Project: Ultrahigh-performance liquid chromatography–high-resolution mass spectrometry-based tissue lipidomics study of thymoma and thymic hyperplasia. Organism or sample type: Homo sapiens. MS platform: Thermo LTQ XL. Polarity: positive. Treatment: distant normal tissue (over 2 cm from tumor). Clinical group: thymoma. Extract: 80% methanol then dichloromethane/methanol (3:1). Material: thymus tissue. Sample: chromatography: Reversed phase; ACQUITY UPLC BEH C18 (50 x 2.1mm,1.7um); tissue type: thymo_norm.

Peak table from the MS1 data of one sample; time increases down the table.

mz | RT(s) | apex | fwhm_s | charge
199.971 | 8 | 3.6e3 | 9 | -
172.064 | 8 | 3.3e3 | 14 | -
193.974 | 10 | 4.2e3 | 20 | -
429.392 | 15 | 5.1e3 | 7 | -
160.181 | 17 | 3.8e3 | 15 | -
232.050 | 19 | 3.1e3 | 9 | -
178.037 | 20 | 3.1e3 | 12 | -
384.357 | 22 | 1.7e4 | 17 | 1
429.417 | 22 | 1.0e4 | 12 | 1
429.393 | 22 | 9.9e3 | 17 | 1
198.090 | 22 | 7.1e3 | 19 | -
358.368 | 23 | 3.8e4 | 18 | -
452.384 | 23 | 1.3e4 | 27 | -
368.425 | 23 | 7.3e3 | 19 | -
385.341 | 23 | 4.1e3 | 7 | -
429.378 | 23 | 3.7e3 | 14 | -
429.432 | 23 | 3.5e3 | 11 | -
116.143 | 24 | 4.1e4 | 9 | -
332.331 | 24 | 1.9e4 | 23 | -
382.332 | 24 | 1.8e4 | 17 | -
767.685 | 24 | 5.9e3 | 7 | 1
384.376 | 24 | 3.4e3 | 7 | -
384.381 | 24 | 3.3e3 | 12 | -
330.337 | 25 | 2.3e4 | 14 | -
443.394 | 25 | 1.0e4 | 16 | 1
356.316 | 25 | 7.3e3 | 14 | -
384.329 | 25 | 6.2e3 | 10 | -
336.326 | 25 | 5.9e3 | 14 | -
384.372 | 25 | 5.3e3 | 6 | -
675.675 | 25 | 4.4e3 | 13 | 1
429.373 | 25 | 4.1e3 | 11 | -
429.367 | 25 | 3.6e3 | 5 | -
422.303 | 26 | 2.4e4 | 10 | -
904.925 | 26 | 4.2e3 | 11 | -
412.378 | 27 | 1.5e4 | 13 | -
485.466 | 27 | 8.8e3 | 15 | -
384.365 | 27 | 6.3e3 | 11 | -
388.393 | 27 | 5.2e3 | 10 | -
384.325 | 27 | 5.1e3 | 27 | -
384.311 | 27 | 3.8e3 | 10 | -
694.420 | 28 | 1.4e4 | 5 | -
584.354 | 28 | 1.2e4 | 7 | -
672.408 | 28 | 1.2e4 | 7 | -
738.445 | 28 | 7.7e3 | 4 | -
650.394 | 29 | 1.8e4 | 5 | 2
628.381 | 29 | 1.7e4 | 7 | 2
384.360 | 29 | 1.4e4 | 9 | -
102.129 | 29 | 1.2e4 | 6 | -
716.436 | 29 | 9.4e3 | 6 | -
540.329 | 29 | 7.2e3 | 4 | -
443.420 | 29 | 5.1e3 | 17 | -
520.332 | 30 | 5.0e4 | 5 | 1
202.180 | 30 | 4.7e4 | 5 | -
564.357 | 30 | 2.5e4 | 6 | -
182.104 | 30 | 2.4e4 | 4 | -
106.086 | 30 | 2.3e4 | 5 | -
328.233 | 30 | 2.2e4 | 8 | -
293.244 | 30 | 2.0e4 | 6 | -
181.097 | 30 | 1.4e4 | 6 | -
608.383 | 30 | 1.4e4 | 6 | -
606.368 | 30 | 1.2e4 | 8 | 2
126.022 | 30 | 1.2e4 | 5 | -
372.258 | 30 | 9.0e3 | 7 | -
327.201 | 30 | 7.7e3 | 7 | -
652.410 | 30 | 7.0e3 | 4 | -
102.131 | 30 | 4.9e3 | 9 | -
166.086 | 31 | 5.3e4 | 6 | -
292.181 | 31 | 5.1e4 | 5 | -
168.123 | 31 | 3.8e4 | 5 | -
159.028 | 31 | 3.3e4 | 4 | -
289.163 | 31 | 2.9e4 | 6 | -
437.234 | 31 | 2.8e4 | 5 | -
240.181 | 31 | 2.7e4 | 6 | -
158.964 | 31 | 2.4e4 | 5 | -
231.121 | 31 | 2.3e4 | 4 | -
141.113 | 31 | 1.5e4 | 6 | -
119.089 | 31 | 1.5e4 | 6 | -
258.111 | 31 | 1.4e4 | 8 | -
147.077 | 31 | 1.3e4 | 7 | -
481.260 | 31 | 1.2e4 | 5 | -
270.192 | 31 | 1.0e4 | 6 | -
562.342 | 31 | 9.8e3 | 7 | 2
148.657 | 31 | 9.5e3 | 8 | -
223.154 | 31 | 9.5e3 | 5 | -
389.264 | 31 | 9.3e3 | 5 | -
584.857 | 31 | 8.0e3 | 5 | -
158.155 | 31 | 5.7e3 | 4 | -
312.238 | 31 | 4.8e3 | 4 | -
121.974 | 31 | 4.6e3 | 4 | -
172.133 | 32 | 4.9e4 | 5 | -
306.264 | 32 | 4.1e4 | 5 | -
422.303 | 32 | 3.4e4 | 4 | -
273.168 | 32 | 3.0e4 | 5 | -
186.149 | 32 | 2.3e4 | 5 | -
151.096 | 32 | 2.0e4 | 5 | -
209.139 | 32 | 1.5e4 | 6 | -
245.137 | 32 | 1.5e4 | 6 | -
357.233 | 32 | 1.4e4 | 6 | -
175.002 | 32 | 1.4e4 | 4 | -
105.042 | 32 | 1.2e4 | 4 | -
257.222 | 32 | 1.2e4 | 6 | -
347.205 | 32 | 1.0e4 | 5 | -
157.170 | 32 | 9.7e3 | 4 | -
150.058 | 32 | 9.2e3 | 5 | -
182.081 | 32 | 8.7e3 | 6 | -
298.223 | 32 | 8.5e3 | 7 | -
253.165 | 32 | 7.7e3 | 4 | -
303.178 | 32 | 7.7e3 | 4 | -
127.072 | 32 | 5.6e3 | 4 | -
100.075 | 33 | 4.2e4 | 6 | -
453.208 | 33 | 2.6e4 | 6 | -
334.295 | 33 | 2.2e4 | 11 | -
244.192 | 33 | 2.0e4 | 7 | -
114.091 | 33 | 1.6e4 | 6 | -
233.079 | 33 | 1.5e4 | 4 | -
251.186 | 33 | 1.5e4 | 6 | -
497.234 | 33 | 1.4e4 | 5 | -
373.092 | 33 | 1.2e4 | 5 | -
200.165 | 33 | 9.8e3 | 5 | -
250.179 | 33 | 9.2e3 | 4 | -
405.217 | 33 | 8.3e3 | 5 | -
267.181 | 33 | 8.2e3 | 6 | -
234.207 | 33 | 7.3e3 | 4 | -
505.409 | 34 | 3.5e4 | 5 | 1
198.088 | 34 | 2.4e4 | 7 | -
432.286 | 34 | 2.1e4 | 9 | -
284.238 | 34 | 1.8e4 | 5 | -
650.461 | 34 | 1.7e4 | 5 | -
214.180 | 34 | 1.6e4 | 5 | -
824.611 | 34 | 1.2e4 | 9 | -
175.119 | 34 | 1.2e4 | 5 | -
316.176 | 34 | 9.2e3 | 5 | -
216.160 | 35 | 4.7e4 | 9 | -
488.299 | 35 | 4.0e4 | 6 | 1
789.465 | 35 | 3.0e4 | 4 | 1
770.558 | 35 | 2.6e4 | 6 | -
474.283 | 35 | 2.5e4 | 6 | -
384.309 | 35 | 2.2e4 | 4 | -
824.597 | 35 | 2.0e4 | 5 | -
435.332 | 35 | 1.6e4 | 9 | -
339.334 | 35 | 7.5e3 | 9 | -
851.395 | 35 | 4.8e4 | 6 | 1
198.091 | 35 | 4.5e4 | 4 | -
796.582 | 35 | 4.4e4 | 8 | 1
1143.788 | 35 | 3.2e4 | 6 | 1
660.445 | 35 | 2.7e4 | 6 | -
710.458 | 35 | 2.4e4 | 4 | -
852.413 | 35 | 1.7e4 | 7 | -
966.384 | 35 | 1.4e4 | 5 | -
460.294 | 35 | 1.4e4 | 8 | -
338.335 | 35 | 1.3e4 | 11 | -
530.232 | 35 | 1.3e4 | 11 | -
1171.821 | 35 | 1.2e4 | 5 | 1
503.309 | 35 | 8.9e3 | 7 | -
274.292 | 36 | 4.6e4 | 9 | -
274.251 | 36 | 4.2e4 | 7 | -
274.299 | 36 | 3.5e4 | 7 | 2
199.969 | 36 | 3.4e4 | 8 | -
733.505 | 36 | 2.8e4 | 4 | -
394.279 | 36 | 2.7e4 | 5 | -
847.460 | 36 | 2.7e4 | 5 | -
433.226 | 36 | 2.7e4 | 4 | -
415.200 | 36 | 2.6e4 | 8 | -
751.507 | 36 | 2.4e4 | 5 | -
116.052 | 36 | 2.1e4 | 10 | -
641.535 | 36 | 2.1e4 | 8 | -
108.061 | 36 | 2.0e4 | 9 | -
818.409 | 36 | 1.7e4 | 8 | 1
799.866 | 36 | 1.7e4 | 6 | -
869.393 | 36 | 1.6e4 | 6 | -
828.418 | 36 | 1.4e4 | 4 | -
338.321 | 36 | 1.4e4 | 4 | -
338.330 | 36 | 1.4e4 | 13 | -
446.252 | 36 | 1.4e4 | 11 | -
450.378 | 36 | 1.2e4 | 6 | -
265.087 | 36 | 9.3e3 | 8 | -
407.301 | 36 | 7.7e3 | 7 | -
792.357 | 36 | 7.4e3 | 8 | -
376.253 | 37 | 5.2e4 | 7 | 1
693.550 | 37 | 3.5e4 | 6 | 1
437.201 | 37 | 2.6e4 | 6 | -
394.299 | 37 | 2.1e4 | 7 | -
291.273 | 37 | 1.9e4 | 10 | -
693.563 | 37 | 1.6e4 | 6 | -
741.985 | 37 | 1.4e4 | 7 | -
198.012 | 37 | 1.3e4 | 5 | -
198.173 | 37 | 1.1e4 | 10 | -
789.480 | 37 | 1.1e4 | 5 | -
315.559 | 37 | 9.9e3 | 13 | -
199.959 | 37 | 7.8e3 | 9 | -
463.366 | 37 | 6.9e3 | 9 | -
588.429 | 37 | 6.8e3 | 7 | -
644.450 | 38 | 4.1e4 | 7 | 1
483.247 | 38 | 4.0e4 | 10 | 1
275.284 | 38 | 3.7e4 | 8 | -
732.503 | 38 | 3.6e4 | 6 | -
1024.778 | 38 | 3.1e4 | 6 | 1
286.144 | 38 | 2.1e4 | 7 | -
434.252 | 38 | 2.0e4 | 6 | -
273.494 | 38 | 1.9e4 | 15 | -
435.244 | 38 | 1.8e4 | 7 | -
100.075 | 38 | 1.7e4 | 6 | -
799.857 | 38 | 1.7e4 | 8 | -
432.199 | 38 | 1.6e4 | 7 | -
618.492 | 38 | 1.2e4 | 11 | -
241.600 | 38 | 1.0e4 | 11 | -
621.274 | 38 | 1.0e4 | 8 | -
463.362 | 38 | 1.0e4 | 8 | -
544.404 | 38 | 9.9e3 | 7 | -
302.172 | 38 | 9.5e3 | 5 | -
851.545 | 38 | 9.4e3 | 6 | -
147.112 | 38 | 9.3e3 | 8 | -
393.227 | 38 | 9.0e3 | 8 | -
524.623 | 38 | 7.5e3 | 6 | -
327.228 | 38 | 7.2e3 | 7 | -
312.160 | 39 | 4.1e4 | 7 | -
605.498 | 39 | 2.8e4 | 6 | 1
429.509 | 39 | 1.8e4 | 12 | -
966.392 | 39 | 1.7e4 | 9 | -
697.450 | 39 | 1.5e4 | 8 | -
393.242 | 39 | 1.3e4 | 7 | -
432.187 | 39 | 1.3e4 | 7 | -
250.956 | 39 | 1.2e4 | 4 | -
437.175 | 39 | 9.1e3 | 6 | -
422.311 | 39 | 9.1e3 | 8 | -
193.142 | 39 | 8.3e3 | 9 | -
115.069 | 39 | 7.2e3 | 7 | -
242.240 | 39 | 7.0e3 | 5 | -
302.166 | 39 | 6.9e3 | 13 | -
274.255 | 40 | 3.8e4 | 9 | -
274.296 | 40 | 3.8e4 | 8 | -
266.285 | 40 | 3.5e4 | 10 | -
199.966 | 40 | 2.7e4 | 9 | -
741.476 | 40 | 1.6e4 | 8 | -
432.282 | 40 | 1.3e4 | 7 | -
135.080 | 40 | 1.2e4 | 7 | -
177.127 | 40 | 1.1e4 | 9 | -
135.078 | 40 | 8.5e3 | 6 | -
244.264 | 41 | 4.0e4 | 6 | -
297.058 | 41 | 2.9e4 | 5 | -
460.259 | 41 | 2.7e4 | 10 | -
275.272 | 41 | 2.6e4 | 4 | 1
409.280 | 41 | 2.6e4 | 6 | -
186.222 | 41 | 2.4e4 | 7 | -
785.504 | 41 | 1.8e4 | 11 | 2
675.439 | 41 | 1.7e4 | 7 | 2
807.517 | 41 | 1.5e4 | 6 | -
502.278 | 41 | 1.4e4 | 11 | -
353.985 | 41 | 1.4e4 | 4 | -
719.475 | 41 | 1.3e4 | 6 | -
686.460 | 41 | 1.2e4 | 5 | -
373.255 | 41 | 1.1e4 | 4 | -
600.425 | 41 | 1.0e4 | 6 | -
704.489 | 41 | 9.9e3 | 4 | -
829.532 | 41 | 9.4e3 | 10 | -
355.981 | 41 | 8.5e3 | 4 | -
463.278 | 41 | 8.0e3 | 5 | -
198.090 | 42 | 3.7e4 | 4 | -
665.535 | 42 | 2.9e4 | 5 | -
456.352 | 42 | 2.3e4 | 6 | -
199.963 | 42 | 1.9e4 | 7 | -
500.377 | 42 | 1.8e4 | 8 | -
450.202 | 42 | 1.7e4 | 7 | -
404.216 | 42 | 1.5e4 | 13 | -
699.524 | 42 | 1.4e4 | 5 | -
719.464 | 42 | 1.4e4 | 8 | 2
631.412 | 42 | 1.1e4 | 8 | 2
429.412 | 42 | 9.5e3 | 8 | -
286.238 | 42 | 7.7e3 | 9 | -
653.929 | 42 | 6.7e3 | 8 | -
412.326 | 43 | 3.5e4 | 8 | -
301.178 | 43 | 2.0e4 | 6 | -
294.206 | 43 | 1.9e4 | 6 | -
376.247 | 43 | 9.5e3 | 6 | -
414.225 | 43 | 8.0e3 | 7 | -
312.254 | 43 | 7.1e3 | 9 | -
285.204 | 43 | 2.8e4 | 6 | -
258.280 | 43 | 2.7e4 | 6 | -
366.284 | 43 | 2.6e4 | 6 | -
397.200 | 43 | 1.7e4 | 8 | -
360.978 | 43 | 1.6e4 | 6 | -
763.488 | 43 | 1.3e4 | 7 | -
616.461 | 43 | 1.2e4 | 5 | -
227.165 | 43 | 1.1e4 | 17 | -
294.243 | 43 | 8.4e3 | 12 | -
341.243 | 43 | 7.9e3 | 5 | -
198.009 | 43 | 6.4e3 | 16 | -
716.509 | 43 | 5.4e3 | 4 | -
283.018 | 43 | 5.4e3 | 6 | -
198.089 | 44 | 2.7e4 | 12 | -
314.342 | 44 | 2.5e4 | 6 | -
338.290 | 44 | 2.4e4 | 7 | -
620.435 | 44 | 2.1e4 | 5 | -
324.286 | 44 | 1.4e4 | 5 | -
376.321 | 44 | 1.3e4 | 8 | -
664.461 | 44 | 1.1e4 | 6 | -
269.248 | 44 | 1.1e4 | 4 | -
442.257 | 44 | 1.1e4 | 6 | -
318.240 | 44 | 1.1e4 | 7 | -
151.035 | 44 | 9.4e3 | 15 | -
240.269 | 44 | 8.8e3 | 6 | -
628.455 | 44 | 7.4e3 | 4 | -
576.409 | 45 | 4.9e4 | 6 | 1
322.259 | 45 | 2.9e4 | 6 | -
317.115 | 45 | 2.6e4 | 6 | -
259.191 | 45 | 2.3e4 | 6 | -
572.435 | 45 | 2.2e4 | 6 | 1
267.172 | 45 | 2.0e4 | 5 | -
286.274 | 45 | 1.4e4 | 6 | -
265.144 | 45 | 1.3e4 | 6 | -
245.175 | 45 | 1.2e4 | 7 | -
854.582 | 45 | 1.2e4 | 8 | -
270.244 | 45 | 7.7e3 | 8 | -
898.609 | 45 | 6.7e3 | 8 | -
618.477 | 45 | 5.1e3 | 15 | -
315.552 | 45 | 4.0e3 | 8 | -
440.358 | 46 | 4.9e4 | 7 | 1
389.112 | 46 | 4.2e4 | 6 | -
484.383 | 46 | 3.5e4 | 6 | 1
232.207 | 46 | 3.5e4 | 7 | -
528.409 | 46 | 2.4e4 | 6 | 1
472.362 | 46 | 1.9e4 | 6 | 1
810.555 | 46 | 1.6e4 | 6 | -
392.315 | 46 | 1.2e4 | 5 | -
506.252 | 46 | 1.2e4 | 6 | -
405.260 | 46 | 1.2e4 | 5 | -
294.264 | 46 | 1.0e4 | 7 | -
134.063 | 46 | 9.8e3 | 5 | -
390.336 | 46 | 7.4e3 | 5 | -
564.294 | 46 | 7.0e3 | 7 | -
465.260 | 46 | 5.5e3 | 4 | -
428.336 | 47 | 4.5e4 | 7 | 1
341.316 | 47 | 4.2e4 | 7 | -
384.312 | 47 | 3.8e4 | 7 | -
368.425 | 47 | 3.7e4 | 5 | 1
766.529 | 47 | 2.8e4 | 6 | 1
722.503 | 47 | 2.7e4 | 7 | 1
354.336 | 47 | 2.4e4 | 7 | 1
406.138 | 47 | 1.9e4 | 6 | -
272.296 | 47 | 1.7e4 | 7 | -
284.295 | 47 | 1.6e4 | 8 | -
232.173 | 47 | 1.2e4 | 4 | -
199.970 | 47 | 1.1e4 | 22 | -
383.278 | 47 | 9.1e3 | 6 | -
370.331 | 47 | 8.9e3 | 8 | -
421.234 | 47 | 8.0e3 | 5 | -
390.110 | 47 | 7.2e3 | 7 | -
372.347 | 47 | 5.7e3 | 10 | -
824.548 | 47 | 5.0e3 | 7 | -
149.023 | 47 | 4.0e3 | 7 | -
678.478 | 48 | 3.5e4 | 7 | 1
172.116 | 48 | 2.1e4 | 5 | -
403.232 | 48 | 1.1e4 | 6 | -
534.284 | 48 | 8.6e3 | 7 | -
574.317 | 48 | 8.2e3 | 6 | -
321.149 | 48 | 7.9e3 | 4 | -
373.235 | 48 | 7.3e3 | 4 | -
320.256 | 48 | 6.8e3 | 6 | -
368.315 | 48 | 6.3e3 | 11 | -
485.353 | 48 | 6.3e3 | 5 | -
736.495 | 48 | 5.9e3 | 7 | -
463.341 | 48 | 5.7e3 | 7 | -
542.425 | 48 | 4.7e3 | 5 | -
780.524 | 48 | 4.7e3 | 5 | -
465.317 | 48 | 4.6e3 | 4 | -
604.417 | 48 | 4.2e3 | 6 | -
343.332 | 49 | 3.7e4 | 9 | 1
418.389 | 49 | 3.7e4 | 6 | -
562.319 | 49 | 2.8e4 | 6 | -
329.209 | 49 | 2.8e4 | 5 | -
478.291 | 49 | 1.8e4 | 7 | 1
332.280 | 49 | 1.2e4 | 6 | -
357.261 | 49 | 1.1e4 | 5 | -
502.291 | 49 | 1.1e4 | 7 | -
590.349 | 49 | 9.7e3 | 7 | -
864.622 | 49 | 8.9e3 | 7 | 1
406.335 | 49 | 6.4e3 | 9 | -
692.469 | 49 | 5.2e3 | 7 | -
648.442 | 49 | 4.8e3 | 7 | -
486.341 | 49 | 4.7e3 | 5 | -
498.400 | 49 | 4.6e3 | 4 | -
324.290 | 50 | 4.8e4 | 6 | 1
300.290 | 50 | 4.2e4 | 5 | -
298.347 | 50 | 3.5e4 | 7 | -
287.222 | 50 | 3.1e4 | 7 | -
520.338 | 50 | 2.6e4 | 7 | 1
820.596 | 50 | 1.4e4 | 7 | 1
352.318 | 50 | 1.2e4 | 7 | -
454.373 | 50 | 9.2e3 | 6 | -
338.334 | 50 | 7.5e3 | 16 | -
384.317 | 50 | 7.3e3 | 11 | -
122.125 | 50 | 6.3e3 | 39 | -
486.377 | 50 | 5.7e3 | 6 | -
400.168 | 50 | 5.0e3 | 5 | -
732.545 | 51 | 4.0e4 | 7 | 1
414.321 | 51 | 3.7e4 | 7 | -
776.571 | 51 | 2.7e4 | 6 | 1
304.249 | 51 | 2.3e4 | 7 | -
444.403 | 51 | 1.6e4 | 6 | -
531.272 | 51 | 1.4e4 | 6 | 1
